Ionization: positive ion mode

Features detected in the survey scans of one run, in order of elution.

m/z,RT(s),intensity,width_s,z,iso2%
332.972,70,8.1e0,5,-,-
102.057,70,1.4e1,2,-,-
334.973,70,1.4e1,3,-,-
133.032,71,1.4e1,3,-,-
259.966,72,1.6e1,4,-,-
130.047,73,3.2e1,10,-,-
603.074,73,1.0e1,4,-,-
230.994,73,3.8e1,7,-,-
147.079,73,2.4e1,4,-,-
363.001,74,5.0e1,4,-,-
314.093,74,9.1e0,4,-,-
130.965,75,1.8e1,5,-,-
169.011,75,1.4e1,4,-,-
335.962,76,1.7e1,4,-,-
113.966,76,1.4e1,4,-,-
143.957,77,1.1e1,10,-,-
277.110,77,5.2e1,5,-,-
382.090,77,2.7e1,4,-,-
115.038,77,2.4e1,4,-,-
127.038,77,1.6e1,4,-,-
349.961,78,9.5e0,6,-,-
134.043,78,8.1e0,4,-,-
543.126,79,3.9e1,3,-,-
460.213,79,3.8e1,4,-,-
133.058,79,1.6e1,4,-,-
143.037,79,2.5e1,9,-,-
101.027,79,1.4e1,4,-,-
145.971,79,9.0e0,3,-,-
124.041,80,3.6e1,3,-,-
279.035,80,2.1e1,3,-,-
382.016,80,1.4e1,5,-,-
451.052,80,1.6e1,5,-,-
335.940,81,1.3e1,5,-,-
277.973,82,8.4e0,3,-,-
139.002,82,3.1e1,6,-,-
314.967,83,1.0e1,6,-,-
128.958,83,1.5e1,5,-,-
105.106,84,9.1e0,4,-,-
175.029,84,2.4e1,7,-,-
263.023,85,5.0e1,4,-,-
104.053,85,4.6e1,6,-,-
191.017,85,2.0e1,4,-,-
277.956,85,9.1e0,4,-,-
141.960,85,2.9e1,7,-,-
434.964,85,1.1e1,5,-,-
301.959,86,8.1e0,3,-,-
419.966,86,3.7e1,8,-,-
261.058,86,1.8e1,4,-,-
102.058,86,1.1e1,7,-,-
115.044,87,2.2e1,6,-,-
308.095,88,2.6e1,5,-,-
329.936,88,1.1e1,5,-,-
229.013,88,1.1e1,4,-,-
127.034,88,8.6e0,4,-,-
111.007,88,2.7e1,3,-,-
297.096,88,9.1e0,5,-,-
277.035,89,4.4e1,6,-,-
148.061,89,2.5e1,6,-,-
450.981,90,6.1e1,3,1,-
187.019,90,2.6e1,6,-,-
544.084,90,1.1e1,3,-,-
141.018,90,5.1e1,6,-,-
394.991,90,4.0e1,4,-,-
455.007,90,1.2e1,4,-,-
409.027,91,5.2e1,5,-,-
247.138,91,3.5e1,5,-,-
189.127,91,4.4e1,3,-,-
175.025,91,3.5e1,4,-,-
630.991,91,1.2e1,4,-,-
157.014,92,5.6e1,7,-,-
589.058,92,1.4e1,4,-,-
115.037,92,1.4e1,5,-,-
215.020,92,3.9e1,4,-,-
263.959,93,2.8e1,6,-,-
287.985,93,2.5e1,6,-,-
391.007,93,9.1e0,4,-,-
124.042,93,9.1e0,4,-,-
674.174,93,1.6e1,3,-,-
229.156,94,5.1e1,6,-,-
188.093,94,1.3e1,5,-,-
113.963,96,2.3e1,3,-,-
130.051,96,4.4e1,11,-,-
130.969,96,2.2e1,7,-,-
256.132,96,1.9e1,3,-,-
153.046,96,1.2e1,5,-,-
116.071,96,9.1e0,4,-,-
113.965,98,2.4e1,10,-,-
170.081,98,2.0e1,4,-,-
158.959,98,3.8e1,2,-,-
114.971,99,9.9e0,4,-,-
228.973,100,2.6e1,4,-,-
148.062,100,1.5e1,4,-,-
128.955,101,2.3e1,7,-,-
170.084,101,2.4e1,5,-,-
104.106,101,1.4e1,11,-,-
113.968,103,2.3e1,5,-,-
182.082,104,6.2e1,5,-,-
141.961,104,5.4e1,20,-,-
114.072,105,1.0e1,6,-,-
129.019,105,9.1e0,5,-,-
138.999,105,1.1e1,6,-,-
292.136,107,1.7e1,9,-,-
115.041,107,1.1e1,7,-,-
121.065,108,2.5e1,7,-,-
292.034,108,1.1e1,5,-,-
539.138,108,9.0e0,3,-,-
696.074,109,4.7e1,3,-,-
385.090,109,3.6e1,3,-,-
313.581,109,2.3e1,5,-,-
816.270,110,2.7e1,2,-,-
187.106,110,1.0e1,6,-,-
113.036,111,6.3e1,5,-,-
310.143,111,1.3e1,4,-,-
229.157,111,6.3e1,7,-,-
420.173,111,3.2e1,4,-,-
114.060,111,1.2e1,4,-,-
189.956,112,3.3e1,5,-,-
524.195,112,3.0e1,4,1,-
166.062,112,6.2e1,8,-,-
218.956,112,1.0e1,3,-,-
119.051,113,6.0e1,4,-,-
289.978,113,5.5e1,4,-,-
355.076,113,4.8e1,4,-,-
152.056,113,3.5e1,3,-,-
347.060,113,2.3e1,4,-,-
219.139,114,5.1e1,7,-,-
408.000,114,5.1e1,3,-,-
241.156,114,5.3e1,8,-,-
189.125,115,3.0e1,4,-,-
118.087,115,1.3e1,4,-,-
142.046,115,1.1e1,5,-,-
169.017,116,4.5e1,5,-,-
357.217,117,1.3e1,3,-,-
778.312,117,1.0e1,5,-,-
462.262,118,4.0e1,4,1,-
219.137,119,4.7e1,3,-,-
121.068,119,2.4e1,4,-,-
148.063,119,9.1e0,8,-,-
165.054,120,1.1e1,4,-,-
175.112,120,9.1e0,4,-,-
116.071,121,3.8e1,6,-,-
385.256,122,3.3e1,3,-,-
370.172,122,2.3e1,3,-,-
261.065,122,1.1e1,4,-,-
447.205,122,4.6e1,3,-,-
239.106,124,2.8e1,4,-,-
307.082,126,2.0e1,6,-,-
112.958,126,9.2e0,4,-,-
201.129,128,1.0e1,4,-,-
384.022,129,1.9e1,3,-,-
143.957,129,1.2e1,4,-,-
145.927,129,1.2e1,6,-,-
158.007,130,1.2e1,9,-,-
130.968,130,4.2e1,19,-,-
115.966,130,1.2e1,5,-,-
130.054,130,8.4e0,7,-,-
113.966,131,4.5e1,10,-,-
262.145,131,2.2e1,3,-,-
570.140,131,1.5e1,4,-,-
128.952,133,2.7e1,11,-,-
150.056,133,3.2e1,5,-,-
304.160,134,1.7e1,5,-,-
299.073,134,9.1e0,3,-,-
307.073,134,1.4e1,6,-,-
375.188,135,1.0e1,5,-,-
177.103,135,1.5e1,4,-,-
345.218,135,9.1e0,3,-,-
476.232,136,2.1e1,4,-,-
151.097,136,1.7e1,5,-,-
296.121,136,5.9e1,5,-,-
166.086,136,1.9e1,7,-,-
141.055,137,1.6e1,4,-,-
268.110,138,1.5e1,5,-,-
109.031,138,1.1e1,4,-,-
182.082,138,1.1e1,3,-,-
490.137,138,9.1e0,4,-,-
115.970,138,9.1e0,5,-,-
347.202,139,2.8e1,4,-,-
388.219,139,5.3e1,4,-,-
286.142,140,5.7e1,7,-,-
348.183,140,1.2e1,5,-,-
147.077,140,1.1e1,6,-,-
143.032,140,8.7e0,3,-,-
113.964,141,3.5e1,5,-,-
114.973,141,1.2e1,7,-,-
203.055,142,1.4e1,7,-,-
166.085,142,2.0e1,4,-,-
376.172,142,1.6e1,3,-,-
139.040,142,9.1e0,5,-,-
271.079,143,4.2e1,3,-,-
215.142,143,3.7e1,3,-,-
158.000,143,1.8e1,9,-,-
111.025,143,1.5e1,3,-,-
128.954,143,3.9e1,19,-,-
179.049,144,3.4e1,9,-,-
100.509,145,1.0e1,4,-,-
112.959,145,1.0e1,6,-,-
141.962,145,3.9e1,20,-,-
130.971,145,2.9e1,3,-,-
121.087,145,1.8e1,4,-,-
